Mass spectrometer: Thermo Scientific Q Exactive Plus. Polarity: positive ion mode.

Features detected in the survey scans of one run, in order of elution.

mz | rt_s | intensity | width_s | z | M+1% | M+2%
695.4011 | 667 | 1.0e6 | 3 | - | - | -
594.7794 | 667 | 9.6e5 | 3 | - | - | -
569.6086 | 667 | 9.0e5 | 3 | - | - | -
590.5709 | 667 | 8.7e5 | 4 | - | - | -
580.7566 | 667 | 8.7e5 | 4 | - | - | -
560.3428 | 667 | 8.2e5 | 4 | - | - | -
564.8505 | 667 | 7.1e5 | 3 | 2 | 40 | -
587.5673 | 667 | 7.1e5 | 4 | - | - | -
564.5997 | 667 | 7.0e5 | 4 | 2 | 71 | -
580.9575 | 667 | 6.1e5 | 4 | - | - | -
579.7647 | 667 | 5.7e5 | 4 | - | - | -
587.1659 | 667 | 5.5e5 | 4 | - | - | -
556.3393 | 667 | 5.4e5 | 7 | - | - | -
575.9582 | 667 | 5.4e5 | 4 | - | - | -
458.2611 | 667 | 5.2e5 | 4 | 3 | 63 | -
587.7679 | 667 | 5.0e5 | 3 | - | - | -
528.3132 | 667 | 3.9e6 | 3 | 3 | 76 | -
602.9824 | 667 | 2.7e6 | 3 | - | - | -
603.1830 | 667 | 2.6e6 | 3 | - | - | -
602.7817 | 667 | 2.1e6 | 3 | - | - | -
603.3838 | 667 | 1.5e6 | 3 | - | - | -
599.5772 | 667 | 1.4e6 | 3 | - | - | -
589.3611 | 667 | 1.3e6 | 3 | - | - | -
599.7783 | 667 | 1.2e6 | 3 | - | - | -
522.6381 | 667 | 1.1e6 | 4 | 3 | 75 | -
783.4530 | 667 | 1.1e6 | 3 | 2 | 78 | -
588.1681 | 667 | 1.1e6 | 4 | - | - | -
516.9622 | 667 | 1.0e6 | 4 | 3 | 79 | -
588.3692 | 667 | 1.0e6 | 4 | - | - | -
585.9552 | 667 | 9.4e5 | 2 | - | - | -
589.1602 | 667 | 9.3e5 | 3 | 1 | 29 | -
599.3764 | 667 | 8.8e5 | 3 | - | - | -
587.9677 | 667 | 8.5e5 | 5 | - | - | -
596.1720 | 667 | 8.2e5 | 3 | - | - | -
595.9708 | 667 | 8.2e5 | 3 | - | - | -
592.7666 | 667 | 8.1e5 | 3 | 1 | 40 | 94
596.3727 | 667 | 7.8e5 | 3 | - | - | -
592.5658 | 667 | 7.7e5 | 3 | 1 | 43 | -
589.5617 | 667 | 7.6e5 | 3 | - | - | -
550.3377 | 667 | 7.4e5 | 4 | 2 | 61 | -
550.5888 | 667 | 7.4e5 | 4 | - | - | -
592.9673 | 667 | 7.3e5 | 3 | - | - | -
599.9795 | 667 | 6.7e5 | 3 | - | - | -
586.1564 | 667 | 6.4e5 | 3 | - | - | -
588.5696 | 667 | 6.4e5 | 4 | - | - | -
589.7625 | 667 | 6.4e5 | 3 | - | - | -
556.0870 | 667 | 6.4e5 | 4 | 2 | 68 | -
511.6218 | 667 | 6.3e5 | 4 | 3 | 47 | -
560.5941 | 667 | 5.8e5 | 4 | - | - | -
746.4164 | 667 | 5.6e5 | 6 | 2 | 61 | -
584.7636 | 667 | 5.5e5 | 3 | - | - | -
586.3578 | 667 | 5.1e5 | 3 | - | - | -
611.7879 | 668 | 2.1e6 | 4 | - | - | -
611.9885 | 668 | 2.0e6 | 4 | - | - | -
290.2692 | 668 | 2.0e6 | 4 | - | - | -
580.1136 | 668 | 1.9e6 | 3 | - | - | -
611.5869 | 668 | 1.4e6 | 4 | - | - | -
612.1893 | 668 | 1.2e6 | 4 | - | - | -
608.3825 | 668 | 7.4e5 | 3 | - | - | -
598.1662 | 668 | 7.4e5 | 3 | - | - | -
608.5835 | 668 | 7.0e5 | 4 | - | - | -
594.9611 | 668 | 6.9e5 | 3 | - | - | -
608.1813 | 668 | 6.8e5 | 4 | - | - | -
598.3667 | 668 | 6.6e5 | 3 | - | - | -
580.6152 | 668 | 6.5e5 | 3 | - | - | -
601.5718 | 668 | 6.4e5 | 3 | - | - | -
604.9771 | 668 | 6.4e5 | 4 | - | - | -
571.3475 | 668 | 6.2e5 | 4 | 2 | 48 | -
597.9653 | 668 | 5.8e5 | 3 | - | - | -
575.8578 | 668 | 5.7e5 | 3 | - | - | -
567.3439 | 668 | 5.6e5 | 3 | - | - | -
612.3894 | 668 | 5.5e5 | 3 | - | - | -
541.6644 | 668 | 5.3e5 | 3 | 3 | 97 | -
605.1779 | 668 | 5.2e5 | 3 | - | - | -
563.3381 | 668 | 5.1e5 | 2 | - | - | -
484.2874 | 669 | 1.4e6 | 5 | 3 | 76 | -
596.9733 | 669 | 1.1e6 | 5 | - | - | -
597.1742 | 669 | 9.8e5 | 4 | - | - | -
489.2674 | 669 | 7.9e5 | 4 | 2 | 47 | -
596.7726 | 669 | 7.6e5 | 4 | - | - | -
561.5955 | 669 | 7.1e5 | 4 | - | - | -
597.3752 | 669 | 5.8e5 | 4 | - | - | -
561.3452 | 669 | 5.6e5 | 7 | 2 | 73 | -
601.7726 | 669 | 5.4e5 | 3 | - | - | -
567.0934 | 669 | 5.1e5 | 3 | 1 | 37 | -
472.9364 | 669 | 5.1e5 | 4 | 3 | 72 | -
542.9888 | 670 | 3.0e6 | 4 | 3 | 89 | -
620.5931 | 670 | 1.9e6 | 3 | - | - | -
620.7936 | 670 | 1.7e6 | 3 | - | - | -
591.1204 | 670 | 1.5e6 | 4 | - | - | -
590.8696 | 670 | 1.5e6 | 3 | 2 | 81 | -
620.9947 | 670 | 1.1e6 | 3 | - | - | -
620.3924 | 670 | 1.1e6 | 3 | - | - | -
537.3133 | 670 | 1.0e6 | 4 | 3 | 76 | -
525.9622 | 670 | 1.0e6 | 3 | 3 | 70 | -
531.6373 | 670 | 1.0e6 | 4 | 3 | 75 | -
617.1879 | 670 | 7.9e5 | 3 | - | - | -
606.9718 | 670 | 7.8e5 | 3 | - | - | -
607.1725 | 670 | 7.4e5 | 3 | - | - | -
603.5656 | 670 | 7.3e5 | 2 | - | - | -
582.3575 | 670 | 7.1e5 | 4 | - | - | -
617.3888 | 670 | 6.9e5 | 3 | - | - | -
605.9794 | 670 | 6.7e5 | 4 | - | - | -
610.5779 | 670 | 6.5e5 | 3 | - | - | -
805.4662 | 670 | 6.4e5 | 4 | 2 | 80 | -
578.3516 | 670 | 6.1e5 | 3 | - | - | -
616.9869 | 670 | 5.9e5 | 2 | - | - | -
613.7824 | 670 | 5.8e5 | 3 | - | - | -
586.8638 | 670 | 5.0e5 | 3 | - | - | -
333.2638 | 671 | 1.9e6 | 4 | - | - | -
629.3986 | 671 | 1.6e6 | 4 | - | - | -
629.5990 | 671 | 1.4e6 | 3 | - | - | -
629.1977 | 671 | 1.2e6 | 2 | - | - | -
605.7785 | 671 | 8.8e5 | 4 | - | - | -
527.5043 | 671 | 7.7e5 | 3 | - | - | -
619.1824 | 671 | 7.6e5 | 3 | 1 | 27 | 57
612.3707 | 671 | 6.6e5 | 2 | - | - | -
625.9932 | 671 | 6.5e5 | 3 | - | - | -
605.5779 | 671 | 6.5e5 | 4 | - | - | -
615.7770 | 671 | 6.1e5 | 3 | - | - | -
615.9775 | 671 | 5.8e5 | 4 | - | - | -
572.6022 | 671 | 5.3e5 | 4 | 2 | 40 | -
626.1939 | 671 | 5.3e5 | 3 | - | - | -
518.2982 | 671 | 5.2e5 | 5 | - | - | -
572.3520 | 671 | 5.2e5 | 8 | 2 | 77 | -
557.6646 | 671 | 3.1e6 | 4 | 3 | 84 | -
498.9629 | 671 | 1.7e6 | 4 | 3 | 84 | -
602.1270 | 671 | 1.7e6 | 3 | - | - | -
407.2795 | 671 | 1.6e6 | 4 | - | - | -
551.9887 | 671 | 1.2e6 | 4 | 3 | 78 | -
601.8762 | 671 | 1.2e6 | 4 | 2 | 115 | -
546.3128 | 671 | 9.9e5 | 4 | 3 | 94 | -
614.5840 | 671 | 9.2e5 | 4 | - | - | -
487.6120 | 671 | 7.5e5 | 4 | 3 | 75 | -
614.7850 | 671 | 7.3e5 | 3 | - | - | -
493.2874 | 671 | 7.3e5 | 4 | 3 | 80 | -
540.6376 | 671 | 7.2e5 | 4 | 3 | 85 | -
614.3834 | 671 | 6.4e5 | 4 | - | - | -
583.3562 | 671 | 5.2e5 | 6 | 2 | 56 | -
638.2039 | 672 | 1.2e6 | 3 | - | - | -
534.8422 | 672 | 1.0e6 | 3 | - | - | -
638.4043 | 672 | 8.8e5 | 3 | - | - | -
511.2828 | 672 | 8.6e5 | 6 | 2 | 47 | -
623.3893 | 672 | 7.7e5 | 4 | - | - | -
638.0026 | 672 | 7.6e5 | 3 | - | - | -
534.6748 | 672 | 7.1e5 | 4 | 3 | 144 | -
583.6090 | 672 | 6.5e5 | 3 | - | - | -
623.5900 | 672 | 6.2e5 | 3 | - | - | -
623.1886 | 672 | 5.4e5 | 6 | - | - | -
533.3093 | 672 | 5.2e5 | 5 | - | - | -
488.9474 | 672 | 5.1e5 | 6 | 3 | 92 | -
613.1337 | 673 | 1.5e6 | 3 | - | - | -
612.8826 | 673 | 1.4e6 | 3 | 2 | 73 | -
506.2785 | 673 | 1.3e6 | 4 | 1 | 33 | -
647.0089 | 673 | 8.4e5 | 3 | - | - | -
542.0126 | 673 | 8.3e5 | 3 | 3 | 139 | -
647.2096 | 673 | 8.1e5 | 3 | - | - | -
646.8077 | 673 | 6.8e5 | 3 | - | - | -
632.1944 | 673 | 6.5e5 | 4 | - | - | -
572.3396 | 674 | 2.8e6 | 4 | 3 | 82 | -
513.6383 | 674 | 1.8e6 | 4 | 3 | 70 | -
624.1399 | 674 | 1.2e6 | 4 | - | - | -
623.8890 | 674 | 1.1e6 | 4 | 2 | 87 | -
560.9885 | 674 | 1.1e6 | 4 | 3 | 78 | -
566.6645 | 674 | 1.0e6 | 4 | 3 | 91 | -
549.5174 | 674 | 1.0e6 | 3 | - | - | -
358.2590 | 674 | 9.3e5 | 3 | - | - | -
655.8137 | 674 | 8.6e5 | 3 | - | - | -
549.3500 | 674 | 7.7e5 | 3 | 3 | 151 | -
656.0146 | 674 | 7.1e5 | 3 | - | - | -
502.2872 | 674 | 6.9e5 | 5 | 3 | 78 | -
632.3954 | 674 | 6.4e5 | 4 | - | - | -
555.6479 | 674 | 6.4e5 | 3 | - | - | -
507.9630 | 674 | 6.3e5 | 4 | 3 | 75 | -
594.3635 | 674 | 5.5e5 | 6 | 2 | 66 | -
640.9999 | 674 | 5.4e5 | 4 | - | - | -
535.3278 | 674 | 5.1e5 | 2 | - | - | -
655.6133 | 674 | 5.0e5 | 3 | - | - | -
556.8554 | 675 | 1.4e6 | 3 | - | - | -
557.0227 | 675 | 1.3e6 | 3 | - | - | -
425.3111 | 675 | 8.2e5 | 10 | - | - | -
664.6194 | 675 | 7.2e5 | 3 | - | - | -
542.8329 | 675 | 5.5e5 | 2 | - | - | -
605.3713 | 675 | 5.2e5 | 4 | 2 | 67 | -
587.0151 | 675 | 2.8e6 | 4 | 3 | 85 | -
442.3377 | 675 | 2.3e6 | 10 | 1 | 23 | -
528.3134 | 675 | 2.0e6 | 4 | 3 | 73 | -
581.3398 | 675 | 1.2e6 | 3 | 3 | 70 | -
635.1467 | 675 | 1.2e6 | 3 | - | - | -
564.1931 | 675 | 1.1e6 | 3 | - | - | -
575.6640 | 675 | 1.0e6 | 3 | 3 | 75 | -
564.0256 | 675 | 8.8e5 | 3 | 3 | 118 | -
516.9627 | 675 | 8.3e5 | 4 | 3 | 65 | -
522.6383 | 675 | 8.1e5 | 4 | 3 | 60 | -
533.2929 | 675 | 7.9e5 | 3 | 2 | 47 | -
569.9887 | 675 | 7.7e5 | 3 | 3 | 90 | -
634.8956 | 675 | 7.4e5 | 3 | 2 | 115 | -
571.5307 | 676 | 1.2e6 | 3 | - | - | -
646.1531 | 676 | 8.2e5 | 3 | - | - | -
571.3640 | 676 | 7.2e5 | 3 | 3 | 165 | -
503.6229 | 676 | 6.9e5 | 6 | 3 | 80 | -
645.9022 | 676 | 6.6e5 | 6 | 2 | 104 | -
682.2299 | 676 | 5.3e5 | 3 | - | - | -
601.6904 | 677 | 2.6e6 | 4 | 3 | 103 | -
542.9891 | 677 | 2.2e6 | 4 | 3 | 77 | -
586.3735 | 677 | 1.4e6 | 2 | - | - | -
586.2061 | 677 | 1.3e6 | 2 | - | - | -
578.8685 | 677 | 1.2e6 | 3 | - | - | -
596.0151 | 677 | 1.0e6 | 4 | 3 | 93 | -
590.3398 | 677 | 9.1e5 | 3 | 3 | 81 | -
531.6380 | 677 | 8.4e5 | 4 | 3 | 70 | -
529.3348 | 677 | 8.4e5 | 3 | - | - | -
584.6644 | 677 | 8.2e5 | 3 | 3 | 77 | -
518.2981 | 677 | 8.1e5 | 5 | 3 | 76 | -
537.3139 | 677 | 7.9e5 | 4 | 3 | 82 | -
586.0392 | 677 | 7.1e5 | 3 | - | - | -
578.7011 | 677 | 7.0e5 | 3 | 3 | 145 | -
525.9625 | 677 | 6.7e5 | 3 | 3 | 75 | -
656.9088 | 677 | 5.7e5 | 2 | - | - | -
566.5235 | 677 | 5.7e5 | 3 | - | - | -
583.3687 | 677 | 5.4e5 | 2 | - | - | -
583.5364 | 677 | 5.1e5 | 2 | - | - | -
616.3657 | 678 | 2.8e6 | 4 | 3 | 88 | -
593.5437 | 678 | 1.1e6 | 3 | - | - | -
593.7111 | 678 | 1.1e6 | 3 | - | - | -
610.6904 | 678 | 9.5e5 | 4 | 3 | 110 | -
605.0148 | 678 | 9.4e5 | 3 | 3 | 77 | -
555.3091 | 678 | 8.1e5 | 5 | 2 | 53 | -
599.6740 | 678 | 6.4e5 | 4 | - | - | -
590.8733 | 678 | 5.4e5 | 2 | - | - | -
574.8545 | 678 | 5.1e5 | 4 | - | - | -
557.6642 | 679 | 2.0e6 | 4 | - | - | -
608.2189 | 679 | 1.2e6 | 2 | - | - | -
600.8812 | 679 | 1.0e6 | 3 | - | - | -
608.3863 | 679 | 1.0e6 | 2 | - | - | -
538.1396 | 679 | 9.0e5 | 3 | - | - | -
551.9891 | 679 | 8.9e5 | 4 | - | - | -
546.3137 | 679 | 8.5e5 | 3 | 3 | 70 | -
601.0490 | 679 | 8.4e5 | 5 | - | - | -
532.9735 | 679 | 8.3e5 | 5 | 3 | 75 | -
558.3325 | 679 | 7.9e5 | 3 | - | - | -
540.6382 | 679 | 6.1e5 | 3 | - | - | -
581.3651 | 679 | 5.8e5 | 5 | - | - | -
586.8585 | 679 | 5.6e5 | 4 | - | - | -
631.0412 | 679 | 2.6e6 | 3 | 3 | 105 | -
295.2272 | 679 | 2.0e6 | 6 | 1 | 18 | -
353.2301 | 679 | 1.8e6 | 7 | 1 | 18 | -
572.3393 | 679 | 1.6e6 | 4 | 3 | 106 | -
195.1381 | 679 | 1.5e6 | 5 | - | - | -
615.7248 | 679 | 1.2e6 | 2 | - | - | -
555.7506 | 679 | 1.0e6 | 2 | - | - | -
625.3657 | 679 | 9.7e5 | 3 | 3 | 89 | -
213.1487 | 679 | 9.1e5 | 5 | - | - | -
619.6901 | 679 | 8.6e5 | 3 | 3 | 78 | -
547.1454 | 679 | 7.6e5 | 3 | - | - | -
560.9891 | 679 | 7.5e5 | 4 | - | - | -
614.0149 | 679 | 6.8e5 | 3 | 3 | 88 | -
546.7442 | 679 | 6.6e5 | 3 | - | - | -
566.6649 | 679 | 6.1e5 | 5 | 3 | 97 | -
645.7168 | 680 | 2.3e6 | 4 | 3 | 89 | -
564.5558 | 680 | 8.9e5 | 3 | - | - | -
547.6486 | 680 | 8.7e5 | 5 | 3 | 70 | -
403.1027 | 680 | 8.5e5 | 3 | - | - | -
634.3657 | 680 | 7.6e5 | 4 | 3 | 86 | -
640.0412 | 680 | 7.5e5 | 3 | 3 | 104 | -
660.3918 | 681 | 2.2e6 | 3 | 3 | 93 | -
573.3616 | 681 | 8.5e5 | 6 | - | - | -
562.3244 | 681 | 8.1e5 | 5 | 3 | 105 | -
573.5620 | 681 | 7.0e5 | 2 | - | - | -
628.6909 | 681 | 6.9e5 | 3 | 3 | 75 | -
637.5701 | 681 | 6.6e5 | 3 | - | - | -
418.2625 | 682 | 1.1e6 | 2 | - | - | -
599.3344 | 682 | 9.3e5 | 4 | - | - | -
368.2646 | 682 | 9.3e5 | 8 | 1 | 17 | -
568.0769 | 682 | 8.4e5 | 2 | - | - | -
654.7166 | 682 | 7.6e5 | 3 | 3 | 98 | -
649.0415 | 682 | 6.4e5 | 3 | 3 | 101 | -
538.3390 | 682 | 6.0e5 | 3 | - | - | -
567.9337 | 682 | 5.6e5 | 3 | - | - | -
643.7002 | 682 | 5.2e5 | 4 | - | - | -
581.9660 | 682 | 5.1e5 | 2 | - | - | -
675.0676 | 683 | 1.7e6 | 3 | 3 | 115 | -
577.0000 | 683 | 9.2e5 | 5 | 3 | 73 | -
590.9716 | 683 | 8.6e5 | 3 | - | - | -
580.6568 | 683 | 7.1e5 | 4 | - | - | -
669.3917 | 683 | 6.3e5 | 3 | 3 | 101 | -
574.2231 | 683 | 6.0e5 | 3 | - | - | -
599.9773 | 683 | 5.7e5 | 3 | - | - | -
664.0511 | 683 | 5.1e5 | 6 | - | - | -
689.7429 | 683 | 1.6e6 | 4 | 3 | 112 | -
109.1013 | 683 | 5.6e5 | 6 | - | - | -
704.4179 | 684 | 1.4e6 | 3 | 3 | 125 | -
591.6749 | 684 | 9.2e5 | 5 | 3 | 90 | -
665.0516 | 684 | 7.3e5 | 7 | 3 | 93 | -
617.3885 | 684 | 6.7e5 | 4 | - | - | -
617.5876 | 684 | 5.9e5 | 3 | - | - | -
719.0933 | 685 | 1.3e6 | 3 | 3 | 100 | -
237.0758 | 685 | 9.8e5 | 4 | - | - | -
606.3502 | 685 | 9.7e5 | 5 | 3 | 90 | -
643.3595 | 685 | 8.8e5 | 4 | - | - | -
489.0471 | 685 | 6.4e5 | 3 | - | - | -
531.3099 | 685 | 5.9e5 | 6 | - | - | -
488.7962 | 685 | 5.2e5 | 3 | - | - | -
385.0915 | 685 | 5.2e5 | 3 | - | - | -
555.3373 | 686 | 1.2e6 | 3 | - | - | -
499.8027 | 686 | 1.0e6 | 4 | 2 | 35 | -
733.7687 | 686 | 1.0e6 | 3 | 3 | 93 | -
621.0259 | 686 | 8.5e5 | 4 | 3 | 79 | -
500.0542 | 686 | 8.4e5 | 3 | - | - | -
553.3227 | 686 | 7.8e5 | 6 | - | - | -
679.7273 | 686 | 7.0e5 | 6 | 3 | 133 | -
694.4022 | 686 | 7.0e5 | 6 | 3 | 109 | -
554.3505 | 686 | 5.3e5 | 2 | - | - | -
538.0599 | 686 | 5.1e5 | 6 | - | - | -
577.0995 | 687 | 1.9e6 | 6 | 2 | 35 | -
576.8487 | 687 | 1.9e6 | 6 | 2 | 62 | -
566.0930 | 687 | 1.8e6 | 6 | - | - | -
565.8420 | 687 | 1.5e6 | 8 | 2 | 78 | -
511.0603 | 687 | 1.1e6 | 3 | - | - | -
635.7010 | 687 | 1.0e6 | 8 | 3 | 76 | -
510.8094 | 687 | 8.7e5 | 6 | 2 | 55 | -
748.4446 | 687 | 8.3e5 | 3 | 3 | 86 | -
650.3760 | 687 | 7.6e5 | 7 | 3 | 101 | -
559.8216 | 687 | 6.7e5 | 6 | - | - | -
564.3299 | 687 | 6.4e5 | 5 | - | - | -
549.0665 | 687 | 6.4e5 | 6 | - | - | -
572.8431 | 687 | 6.4e5 | 6 | - | - | -
566.5943 | 687 | 6.0e5 | 6 | - | - | -
709.0781 | 687 | 5.9e5 | 6 | 3 | 128 | -
561.5854 | 687 | 5.9e5 | 6 | - | - | -
572.5922 | 687 | 5.7e5 | 6 | - | - | -
553.0723 | 687 | 5.6e5 | 6 | 2 | 73 | -
548.8154 | 687 | 5.4e5 | 6 | 2 | 67 | -
588.1060 | 687 | 2.0e6 | 6 | - | - | -
587.8551 | 687 | 1.7e6 | 6 | 2 | 79 | -
533.0735 | 687 | 1.2e6 | 4 | - | - | -
521.8160 | 687 | 1.1e6 | 4 | 2 | 72 | -
522.0669 | 687 | 1.0e6 | 4 | 2 | 38 | -
571.0796 | 687 | 6.9e5 | 5 | - | - | -
575.0856 | 687 | 6.6e5 | 5 | 2 | 81 | -
560.0730 | 687 | 6.5e5 | 6 | - | - | -
575.3365 | 687 | 6.5e5 | 6 | - | - | -
588.6076 | 687 | 6.2e5 | 5 | - | - | -
583.5987 | 687 | 6.0e5 | 6 | 2 | 87 | -
763.1195 | 687 | 5.8e5 | 4 | 3 | 117 | -
570.8288 | 687 | 5.1e5 | 5 | - | - | -
599.1126 | 688 | 1.8e6 | 6 | - | - | -
598.8616 | 688 | 1.7e6 | 6 | 2 | 75 | -
543.8289 | 688 | 1.6e6 | 3 | 2 | 66 | -
544.0800 | 688 | 1.4e6 | 4 | - | - | -
532.8227 | 688 | 1.2e6 | 4 | 2 | 58 | -
594.8563 | 688 | 7.7e5 | 5 | - | - | -
582.0860 | 688 | 7.5e5 | 5 | - | - | -
539.8234 | 688 | 6.4e5 | 6 | - | - | -
599.6140 | 688 | 6.2e5 | 6 | - | - | -
539.5727 | 688 | 6.2e5 | 4 | 2 | 58 | -
687.3876 | 688 | 5.7e5 | 6 | 2 | 63 | -
594.6050 | 688 | 5.4e5 | 6 | 2 | 78 | -
586.0917 | 688 | 5.2e5 | 4 | 2 | 96 | -
590.3485 | 688 | 5.1e5 | 5 | - | - | -
621.1256 | 689 | 2.1e6 | 6 | 2 | 42 | -
610.1192 | 689 | 1.8e6 | 5 | 2 | 40 | -
555.0866 | 689 | 1.8e6 | 3 | - | - | -
554.8358 | 689 | 1.8e6 | 6 | - | - | -
609.8682 | 689 | 1.7e6 | 5 | 2 | 83 | -
620.8746 | 689 | 1.3e6 | 6 | 2 | 108 | -
525.3110 | 689 | 7.9e5 | 4 | - | - | -
593.0923 | 689 | 7.8e5 | 7 | - | - | -
604.0991 | 689 | 7.4e5 | 5 | 2 | 41 | -
550.5786 | 689 | 7.1e5 | 2 | - | - | -
597.3485 | 689 | 6.6e5 | 5 | - | - | -
616.8697 | 689 | 6.5e5 | 5 | - | - | -
550.8298 | 689 | 6.5e5 | 6 | - | - | -
608.3554 | 689 | 6.3e5 | 5 | - | - | -
605.6116 | 689 | 6.2e5 | 5 | 2 | 71 | -
557.5801 | 689 | 6.2e5 | 6 | - | - | -
605.8621 | 689 | 6.1e5 | 5 | - | - | -
542.3163 | 689 | 6.1e5 | 3 | 1 | 42 | -
542.0659 | 689 | 5.8e5 | 6 | 2 | 52 | -
535.5666 | 689 | 5.7e5 | 3 | - | - | -
546.5728 | 689 | 5.6e5 | 5 | - | - | -
555.5879 | 689 | 5.5e5 | 6 | - | - | -
601.6058 | 689 | 5.4e5 | 5 | - | - | -
525.5616 | 689 | 5.4e5 | 6 | - | - | -
616.6179 | 689 | 5.2e5 | 4 | 2 | 99 | -
597.0981 | 689 | 5.1e5 | 5 | - | - | -
632.1320 | 690 | 1.7e6 | 5 | 2 | 43 | -
643.1387 | 690 | 1.7e6 | 5 | 2 | 43 | -
631.8813 | 690 | 1.4e6 | 5 | 2 | 90 | -
642.8879 | 690 | 1.2e6 | 5 | 2 | 101 | -
418.2625 | 690 | 8.1e5 | 3 | - | - | -
547.3244 | 690 | 7.7e5 | 5 | 2 | 56 | -
550.3401 | 690 | 7.5e5 | 5 | - | - | -
536.3159 | 690 | 6.8e5 | 5 | 2 | 55 | -
561.8369 | 690 | 6.2e5 | 6 | 2 | 45 | -
568.5865 | 690 | 6.1e5 | 6 | - | - | -
536.5680 | 690 | 6.1e5 | 4 | - | - | -
638.8817 | 690 | 5.9e5 | 5 | - | - | -
634.6256 | 690 | 5.9e5 | 4 | - | - | -
623.6188 | 690 | 5.6e5 | 5 | - | - | -
